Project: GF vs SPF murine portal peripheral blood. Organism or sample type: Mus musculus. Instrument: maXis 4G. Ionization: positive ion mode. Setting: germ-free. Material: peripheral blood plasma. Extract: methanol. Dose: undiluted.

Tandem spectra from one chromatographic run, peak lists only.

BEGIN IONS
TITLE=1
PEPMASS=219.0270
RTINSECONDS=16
219.0247 100
191.0482 19
90.0538 18
217.0686 15
177.0643 15
138.0674 14
173.1263 14
176.9917 14
200.0466 13
144.1001 12
128.0711 10
203.0522 9
161.1053 8
130.0869 8
141.0881 8
84.0470 7
159.0889 7
END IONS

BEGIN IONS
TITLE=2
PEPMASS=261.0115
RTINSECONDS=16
80.9489 100
82.9458 37
203.0528 31
225.0321 4
203.0146 3
207.0267 3
147.1125 2
204.0523 2
128.1074 2
202.1271 2
132.0760 2
83.0209 2
104.1106 1
200.0632 1
133.0602 1
116.9882 1
164.9292 1
124.0490 1
125.0044 1
171.0811 1
130.0835 1
137.0924 1
END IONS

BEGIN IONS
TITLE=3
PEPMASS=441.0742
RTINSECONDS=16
80.9488 100
261.0110 53
82.9459 31
263.0095 14
225.0341 6
203.0529 4
262.0180 3
END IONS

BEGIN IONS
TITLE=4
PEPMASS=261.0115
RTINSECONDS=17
80.9483 100
203.0526 48
82.9452 32
132.1009 4
163.0300 4
225.0502 3
98.9815 3
119.0662 3
83.0234 3
129.1028 3
161.0275 3
200.1374 3
97.0286 3
200.0448 3
90.0560 3
153.0212 3
151.0164 3
218.8729 3
245.0703 3
104.9932 2
127.0471 2
243.0378 2
END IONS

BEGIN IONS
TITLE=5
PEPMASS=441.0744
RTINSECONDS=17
80.9487 100
261.0127 40
82.9456 29
263.0088 15
225.0327 6
203.0534 5
165.0164 2
262.0151 1
158.9966 1
104.9944 1
END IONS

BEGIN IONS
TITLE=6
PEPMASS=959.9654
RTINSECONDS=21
959.9758 100
203.0552 84
957.9854 57
595.8874 24
494.8565 19
351.8367 18
456.8410 16
537.1586 16
207.9169 15
321.9424 15
790.0077 15
566.2928 14
744.8760 14
310.7537 14
884.9688 14
310.0745 13
337.1001 13
159.0286 13
270.9462 13
921.9814 13
368.9327 12
413.1471 12
END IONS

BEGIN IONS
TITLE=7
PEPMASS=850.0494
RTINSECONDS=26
807.9984 100
850.0494 23
809.0105 21
675.9846 15
411.9434 6
175.9879 6
236.9548 6
523.9526 5
231.1035 5
227.9312 5
247.0068 4
203.0546 4
210.9584 4
319.9378 4
256.8763 4
406.9597 3
807.8999 3
544.9690 3
484.0036 3
339.9414 3
436.9368 3
135.9782 3
END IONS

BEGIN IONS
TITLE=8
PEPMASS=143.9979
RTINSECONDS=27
84.9605 100
125.9861 38
85.0332 19
131.9627 14
86.0310 8
118.9986 8
86.0589 7
126.9566 7
87.0480 6
103.9562 6
112.9670 6
125.9670 6
141.9833 6
107.9371 6
113.0280 6
101.0400 5
110.9536 5
126.0661 5
121.9672 4
END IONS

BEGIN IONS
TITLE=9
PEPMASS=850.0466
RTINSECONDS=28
807.9963 100
850.0498 30
808.9974 29
227.9272 10
299.9291 9
245.9396 8
675.9758 7
159.0290 7
164.9592 7
248.9157 6
319.9371 6
543.9510 6
563.9855 6
167.9434 5
339.9446 5
583.9719 5
341.9297 5
431.9509 5
257.9489 5
332.9483 5
441.8723 4
448.3544 4
END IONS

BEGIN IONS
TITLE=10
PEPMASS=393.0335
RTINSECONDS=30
293.0207 100
275.0075 91
174.9918 78
192.9998 21
294.0086 19
156.9833 18
190.9668 18
232.9784 18
272.9679 17
211.0130 15
193.9911 11
277.0077 11
256.9953 11
138.9738 11
148.9516 10
100.9871 10
172.9556 10
178.9640 10
109.0671 9
158.9963 9
132.9843 9
149.0232 9
END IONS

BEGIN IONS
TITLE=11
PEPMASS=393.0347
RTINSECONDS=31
293.0186 100
275.0074 54
174.9917 47
156.9808 39
193.0031 20
290.9744 11
190.9599 11
258.9919 11
276.0120 10
144.9594 10
138.9766 9
212.9562 8
295.0099 8
182.0825 8
250.9845 8
302.0267 7
214.9462 7
277.0194 6
300.9502 6
232.9619 6
209.1145 6
132.0948 6
END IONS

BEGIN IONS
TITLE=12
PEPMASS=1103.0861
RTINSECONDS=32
922.0057 100
182.0848 38
923.0090 17
165.0565 10
565.9675 8
924.0158 7
677.9926 5
203.0568 5
658.9908 5
269.0876 4
805.2596 4
136.0802 4
329.9788 4
167.9415 4
329.9427 4
182.0528 4
178.0482 4
342.9102 4
433.9062 4
514.8752 4
175.0240 3
299.9368 3
END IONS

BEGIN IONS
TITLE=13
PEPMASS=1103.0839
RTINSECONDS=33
922.0140 100
923.0216 28
182.0822 24
677.9771 10
565.9647 9
321.9304 7
247.9328 6
185.0409 6
789.9866 5
248.9146 5
433.9293 4
320.9293 4
136.0800 4
159.0288 4
228.9352 3
283.0367 3
349.0858 3
165.0565 3
166.0605 3
215.9778 3
448.8649 3
853.7572 3
END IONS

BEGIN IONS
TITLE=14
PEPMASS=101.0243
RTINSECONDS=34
101.0240 100
79.0189 12
88.0233 5
82.9275 2
END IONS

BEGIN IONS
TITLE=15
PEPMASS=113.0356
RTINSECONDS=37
113.0343 100
96.0121 12
90.9463 8
END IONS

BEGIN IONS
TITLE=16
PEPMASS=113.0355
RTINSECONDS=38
113.0356 100
96.0057 9
END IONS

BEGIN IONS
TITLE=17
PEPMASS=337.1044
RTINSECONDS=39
337.1079 100
210.9550 18
277.0324 16
273.0700 16
127.1129 15
220.0688 14
241.0941 14
158.9972 13
175.0067 13
192.9123 13
115.0375 13
197.0461 13
205.0160 12
252.9888 12
131.1082 12
185.9707 11
249.0265 11
295.0825 11
173.9623 11
246.0940 10
289.0602 10
244.9543 10
END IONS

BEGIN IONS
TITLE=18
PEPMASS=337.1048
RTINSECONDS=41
337.1070 100
124.9909 20
245.8802 16
247.0251 14
171.9767 13
277.2034 13
160.0726 12
197.0842 12
236.0492 12
241.9323 12
265.0253 11
335.2206 10
291.1244 10
297.1557 9
308.0816 9
309.9116 9
310.8958 9
196.9276 8
239.2365 8
313.2052 8
293.8775 7
217.9521 7
END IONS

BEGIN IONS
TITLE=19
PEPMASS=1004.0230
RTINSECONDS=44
943.9929 100
288.9091 16
625.7036 11
945.9937 11
720.9209 10
573.1174 10
321.3553 10
609.4904 10
115.0319 10
469.9210 10
468.9154 9
824.7546 9
944.9937 9
503.8361 9
534.7044 9
82.9402 9
403.9185 9
601.6550 9
565.9351 8
457.0232 8
137.0437 8
851.6155 8
END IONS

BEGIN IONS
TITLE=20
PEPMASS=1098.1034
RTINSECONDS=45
160.0767 100
177.1048 74
922.0143 16
178.1072 15
161.0778 10
924.0316 6
891.7909 6
320.9259 5
181.0574 4
632.8459 4
343.9780 4
586.6251 4
644.0227 4
1075.9543 4
115.0549 4
183.0957 4
1005.9729 4
1021.9045 4
376.4168 4
582.8978 4
506.9034 4
864.2654 4
END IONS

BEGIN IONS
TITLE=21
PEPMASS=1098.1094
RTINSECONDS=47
177.1030 100
160.0763 82
178.1048 12
161.0794 12
919.7876 7
922.0003 7
1005.9668 6
177.0069 6
162.0840 5
931.8491 5
484.7025 5
789.9901 4
552.7747 4
734.7050 4
963.9022 4
180.0918 4
175.0456 4
241.1671 4
678.9723 4
858.3480 4
181.0916 3
892.5953 3
END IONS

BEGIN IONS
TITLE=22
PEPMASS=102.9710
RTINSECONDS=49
84.9611 100
97.0293 19
88.0244 17
102.9734 6
END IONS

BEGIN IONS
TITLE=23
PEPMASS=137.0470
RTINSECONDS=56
137.0462 100
118.9415 11
90.9500 9
110.0320 8
117.9308 7
118.9220 5
105.9580 5
125.9602 4
128.9385 4
END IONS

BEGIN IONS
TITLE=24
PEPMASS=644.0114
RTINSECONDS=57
644.0150 100
367.3035 16
207.0172 13
140.0540 13
538.8401 13
568.9072 13
338.1128 12
434.9055 12
457.3634 12
642.5034 12
217.8558 12
254.8177 10
411.0269 10
492.8268 10
330.9694 10
367.9110 10
266.8072 9
373.0915 9
248.9803 9
565.9651 9
456.2912 8
238.0085 4
END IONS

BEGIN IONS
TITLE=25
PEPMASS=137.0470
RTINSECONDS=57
137.0464 100
118.9414 16
118.9238 11
113.0357 7
117.9346 5
128.9354 3
END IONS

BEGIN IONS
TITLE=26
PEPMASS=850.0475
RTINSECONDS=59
808.0022 100
850.0486 19
809.0090 13
675.9748 9
248.9177 6
316.9466 6
391.9331 6
227.9299 5
212.9104 4
409.9503 4
236.9567 4
422.8036 4
256.9582 4
675.7298 3
299.9271 3
321.9237 3
655.9811 3
83.0185 3
167.0311 3
633.2740 3
543.9574 3
305.9121 3
END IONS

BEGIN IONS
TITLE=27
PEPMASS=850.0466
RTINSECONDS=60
808.0002 100
809.0029 25
850.0446 16
675.9819 11
250.9076 6
229.9118 6
543.9782 5
245.9339 5
299.9265 5
233.1229 5
693.9957 5
320.9140 4
807.6257 4
258.9620 4
431.9410 4
469.9597 4
228.9124 4
247.9882 4
337.9484 4
357.9574 4
282.9211 3
635.9699 3
END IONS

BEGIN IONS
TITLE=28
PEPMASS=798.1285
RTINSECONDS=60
160.0767 100
177.1053 33
622.0312 15
270.9811 11
161.0806 10
567.3663 8
328.8914 7
116.0573 6
541.4185 6
552.8630 6
636.8492 6
642.0420 6
400.8477 5
739.5527 5
83.0265 5
182.0822 5
174.0285 5
159.9733 4
405.0089 4
459.8799 4
467.7709 4
694.6790 4
END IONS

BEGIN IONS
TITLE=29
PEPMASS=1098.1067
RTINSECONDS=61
160.0764 100
177.1040 68
161.0802 14
178.1096 7
922.0245 4
813.1008 3
195.0208 3
143.0665 3
720.7147 3
178.1305 3
131.0686 3
117.0753 3
513.9685 3
469.8301 2
120.0824 2
431.9557 2
123.0417 2
133.0688 2
1058.0050 2
477.8943 2
131.0015 2
177.0198 2
END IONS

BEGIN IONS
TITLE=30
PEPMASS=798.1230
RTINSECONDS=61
160.0777 100
177.1042 67
161.0838 17
540.0038 12
178.1098 12
622.0157 11
115.0540 9
528.8784 8
539.8329 8
329.9636 7
133.0838 7
678.8448 7
519.3571 7
660.8472 6
246.9270 6
351.9585 6
740.6823 6
238.9756 6
468.8150 6
478.8359 6
384.8375 5
314.7750 5
END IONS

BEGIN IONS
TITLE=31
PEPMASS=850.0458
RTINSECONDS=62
807.9966 100
850.0485 21
809.0076 16
675.9694 8
810.0036 7
159.0246 7
414.3981 5
605.7905 4
239.9979 4
661.8821 4
521.9621 4
194.0003 4
650.7963 4
227.9266 4
276.9727 4
693.9848 3
149.9485 3
517.8458 3
488.2241 3
297.9355 3
622.8666 3
319.9952 3
END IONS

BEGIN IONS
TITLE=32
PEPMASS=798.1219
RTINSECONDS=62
160.0758 100
177.1094 22
161.0805 16
622.0276 12
159.0761 6
540.0071 6
354.9225 5
178.1021 5
328.4052 5
348.8588 5
410.8130 5
660.7964 5
292.0641 5
760.1962 5
614.8760 4
142.0662 4
437.8343 4
644.7975 4
133.0546 4
540.8870 4
115.0530 4
665.9584 4
END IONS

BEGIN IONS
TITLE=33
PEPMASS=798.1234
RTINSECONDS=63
160.0763 100
177.0994 24
622.0417 19
161.0799 11
623.0347 9
471.7911 8
591.3107 7
278.0118 7
179.1058 7
245.9333 7
445.9234 7
581.7654 7
689.6696 7
356.7677 7
159.0649 6
167.0802 6
320.8876 6
83.0240 6
162.0934 6
592.7527 6
178.1086 6
263.1276 6
END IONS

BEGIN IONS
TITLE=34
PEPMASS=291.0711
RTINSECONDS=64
159.0278 100
169.0338 23
200.9945 21
173.9544 20
137.0085 19
151.9905 18
118.9456 18
167.1040 18
279.9018 17
156.9790 17
212.9238 17
150.9724 16
263.0348 14
191.1738 14
192.9986 14
262.8899 14
111.0443 13
160.8978 13
186.9237 12
124.0211 12
180.0098 12
187.9705 12
END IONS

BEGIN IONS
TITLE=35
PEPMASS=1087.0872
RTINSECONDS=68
922.0093 100
923.0109 22
166.0869 12
789.9779 10
341.9312 5
247.9283 4
565.9615 3
886.5175 3
919.9396 3
769.9897 3
772.7861 3
921.8587 3
677.9887 3
351.0969 3
135.9733 3
871.3183 3
1013.9053 3
696.8047 3
194.9703 2
453.9744 2
627.9852 2
965.7824 2
END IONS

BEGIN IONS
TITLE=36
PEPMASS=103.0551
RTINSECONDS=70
103.0555 100
84.9596 71
85.0307 17
79.0187 15
88.0223 13
85.9652 8
95.0543 6
97.0284 6
END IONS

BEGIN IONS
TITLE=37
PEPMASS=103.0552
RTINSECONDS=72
103.0544 100
84.9598 73
79.0231 7
88.0251 5
END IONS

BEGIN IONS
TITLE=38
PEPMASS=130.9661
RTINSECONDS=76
84.9599 100
86.0985 10
102.9694 6
120.9655 6
88.0152 5
88.9539 5
113.0536 5
121.9663 4
84.0441 4
103.0555 4
116.9668 4
85.0295 3
112.9520 3
122.9618 2
END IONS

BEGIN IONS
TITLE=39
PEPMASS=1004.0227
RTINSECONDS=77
943.9904 100
944.9904 22
80.0506 10
166.0887 9
422.4233 8
861.9065 8
795.8015 7
84.9637 7
792.7825 7
479.9398 6
755.8039 6
779.8700 6
424.4586 6
816.6873 6
392.8081 6
466.8616 6
945.9987 5
586.7486 5
728.4454 5
922.0224 5
852.9022 5
1000.0654 4
END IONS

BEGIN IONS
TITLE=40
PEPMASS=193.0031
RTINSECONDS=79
193.0042 100
163.9422 96
148.9743 92
171.9704 82
135.0501 81
165.0114 75
97.0639 74
141.9748 69
175.1516 69
183.0182 67
164.9899 64
133.0655 62
95.0840 59
145.9887 59
181.9528 51
190.1188 51
166.9913 49
146.9965 48
100.9922 45
149.9516 44
184.9914 44
151.9757 41
END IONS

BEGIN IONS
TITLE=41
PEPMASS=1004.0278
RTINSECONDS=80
943.9948 100
944.9950 43
650.7003 9
425.1463 7
208.9487 7
718.0259 7
816.7077 7
545.9452 6
646.2161 6
438.9709 6
647.3782 6
632.9731 5
894.5774 5
771.2209 5
787.6525 5
622.0287 5
84.0778 5
416.9174 4
755.7252 4
888.2549 4
590.6354 4
718.6741 4
END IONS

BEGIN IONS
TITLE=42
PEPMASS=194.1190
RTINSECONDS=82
194.1184 100
84.9606 95
166.9870 34
130.9636 33
148.9780 28
165.0081 27
138.0686 20
135.0441 20
164.9870 19
174.9924 18
177.0018 13
89.0620 12
188.9139 12
147.9853 12
133.0859 11
191.1453 11
191.8978 11
167.1260 10
183.0201 10
137.0950 9
147.9388 9
177.1420 9
END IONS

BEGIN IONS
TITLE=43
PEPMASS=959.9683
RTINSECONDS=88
957.9850 100
958.0488 26
358.3077 25
774.6825 24
147.9794 22
585.0788 21
675.9764 21
785.2367 21
321.9293 20
411.9695 20
543.2532 20
784.7098 19
423.9545 16
460.7652 16
425.8564 16
453.9581 16
742.3632 16
763.1920 15
204.9724 15
829.6381 15
468.9045 14
644.0121 14
END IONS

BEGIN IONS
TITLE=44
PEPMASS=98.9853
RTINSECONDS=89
98.9860 100
97.0275 11
80.9458 9
83.8686 9
END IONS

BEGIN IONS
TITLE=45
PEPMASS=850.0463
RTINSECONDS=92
807.9969 100
809.0082 27
850.0453 22
246.9228 8
675.9706 7
648.4329 6
245.9364 6
580.7936 5
431.9458 5
339.9524 5
258.9649 4
320.9148 4
563.9614 4
508.7870 4
360.9264 4
322.9372 4
698.4999 4
229.8546 3
317.9424 3
125.9866 3
155.9800 3
232.8946 3
END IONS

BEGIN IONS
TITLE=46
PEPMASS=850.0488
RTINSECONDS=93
808.0052 100
850.0392 17
809.0021 11
236.9623 7
675.9828 6
451.9529 6
329.9763 5
693.9765 5
227.9197 5
486.2654 5
245.9296 4
327.9874 4
359.9487 4
216.9568 4
248.9192 3
581.2607 3
810.0146 3
115.0366 3
613.7895 3
808.5508 3
116.0433 3
165.9443 3
END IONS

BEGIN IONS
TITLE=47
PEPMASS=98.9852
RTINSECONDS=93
98.9842 100
81.9611 10
78.0006 9
85.9632 6
END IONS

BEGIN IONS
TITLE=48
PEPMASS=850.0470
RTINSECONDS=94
808.0046 100
808.9985 18
850.0562 15
675.9799 12
655.9687 12
227.9287 7
228.9106 6
247.9327 6
254.9661 6
155.9999 6
236.9682 5
238.9690 5
248.9158 5
177.9843 4
257.9550 4
782.0293 4
175.9883 4
348.9695 4
767.4288 4
809.0646 4
246.9154 4
543.9717 4
END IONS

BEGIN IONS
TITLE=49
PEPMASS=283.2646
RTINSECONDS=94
153.0407 100
133.0492 30
206.9544 17
147.9643 14
263.8863 14
127.0099 14
265.0798 14
89.0612 13
235.8739 13
195.1734 12
115.0381 12
175.9690 12
173.1495 12
270.9965 12
271.0834 12
154.0422 10
244.8792 10
244.9489 10
136.0141 10
213.0020 10
189.0426 9
161.0079 8
END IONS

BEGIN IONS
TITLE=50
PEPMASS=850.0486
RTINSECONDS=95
807.9996 100
809.0032 14
850.0442 9
563.9650 6
675.9820 5
175.9873 4
808.8826 4
227.9290 3
319.9341 3
338.9985 3
186.9746 3
129.0524 3
195.9743 3
431.9562 3
171.9940 3
254.9772 2
193.9512 2
115.0348 2
557.7421 2
330.9620 2
575.7740 2
676.0597 2
END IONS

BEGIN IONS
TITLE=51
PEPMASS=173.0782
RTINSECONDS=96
84.9606 100
125.9885 52
173.0782 28
143.9965 24
102.9727 22
149.9435 16
162.0195 12
146.0303 12
144.9997 11
154.9339 10
165.0032 10
100.9935 10
144.9489 10
141.9355 9
97.0689 9
98.9840 8
131.9265 8
154.9816 8
128.9895 8
126.9365 6
113.9404 4
END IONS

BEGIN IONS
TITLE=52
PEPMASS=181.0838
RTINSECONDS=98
159.9689 100
163.9403 94
181.0871 37
113.9660 36
134.9942 29
145.9309 24
97.9699 22
157.9766 22
123.0439 20
125.9680 20
131.9735 18
105.9346 18
81.0720 18
141.9894 18
125.0014 17
163.9758 17
141.9637 16
85.1036 15
90.9465 14
102.9690 14
153.9354 14
162.9393 14
END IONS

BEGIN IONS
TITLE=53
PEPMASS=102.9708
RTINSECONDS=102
84.9607 100
88.0252 5
102.9703 5
END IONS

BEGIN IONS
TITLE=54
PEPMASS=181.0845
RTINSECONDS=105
181.0814 100
113.9628 42
118.9455 32
159.9700 29
96.9725 25
141.9593 25
84.9598 21
97.9693 21
164.9447 18
177.9585 17
145.0096 16
116.9389 16
150.9702 15
154.1284 14
154.9930 13
115.9800 13
153.9565 13
172.9527 13
139.9612 13
170.1130 13
120.9829 12
78.9854 12
END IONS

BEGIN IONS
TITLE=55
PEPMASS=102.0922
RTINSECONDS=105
102.0927 100
84.9609 90
97.0281 18
88.0244 15
79.0207 11
END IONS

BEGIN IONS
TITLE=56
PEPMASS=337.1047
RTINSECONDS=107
337.1094 100
268.9564 16
286.0840 16
308.9736 16
143.8804 14
233.0950 14
206.9990 13
207.0251 13
231.9516 13
235.0883 13
200.8785 13
216.9339 13
228.9471 13
311.0201 13
275.8824 12
158.9926 12
326.8530 10
277.0531 10
162.0352 9
120.9648 8
130.9992 8
202.9539 8
END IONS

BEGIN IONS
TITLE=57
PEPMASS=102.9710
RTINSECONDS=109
84.9610 100
102.9706 34
88.0251 26
79.0206 8
97.0303 7
84.0830 7
82.0024 4
END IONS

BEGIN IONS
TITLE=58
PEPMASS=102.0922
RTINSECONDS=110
102.0928 100
84.9612 90
88.0237 49
84.0847 16
97.0307 14
79.0184 11
END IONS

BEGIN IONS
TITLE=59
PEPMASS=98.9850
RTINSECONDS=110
98.9855 100
80.9416 13
87.0063 10
97.0304 8
84.9587 4
END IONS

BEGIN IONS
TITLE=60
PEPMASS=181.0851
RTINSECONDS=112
159.9707 100
163.9412 61
141.9603 46
88.9521 34
181.0828 34
113.9639 34
105.9354 24
139.9678 21
125.9637 19
98.9874 19
161.9703 19
125.0060 16
144.9382 15
129.9816 15
148.9853 14
89.0577 14
123.0387 14
144.9961 13
145.9737 13
170.0243 13
136.9544 13
88.9341 12
END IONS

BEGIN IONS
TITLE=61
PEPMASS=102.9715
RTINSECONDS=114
84.9616 100
88.0237 35
75.0573 10
97.0274 9
END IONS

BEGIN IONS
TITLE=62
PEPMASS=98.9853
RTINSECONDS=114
98.9851 100
88.0256 16
78.9837 13
80.0570 12
79.0174 11
97.0103 10
END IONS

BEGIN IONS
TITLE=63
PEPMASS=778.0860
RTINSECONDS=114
693.9871 100
609.3224 26
635.0523 26
561.9669 24
651.7789 24
778.0925 18
381.3675 16
595.3644 14
691.6169 14
465.7870 14
684.8700 14
391.0738 13
578.3417 13
262.9675 13
695.0524 12
432.9147 11
699.9807 10
390.7517 10
182.9711 9
695.9971 9
572.7681 9
220.9262 8
END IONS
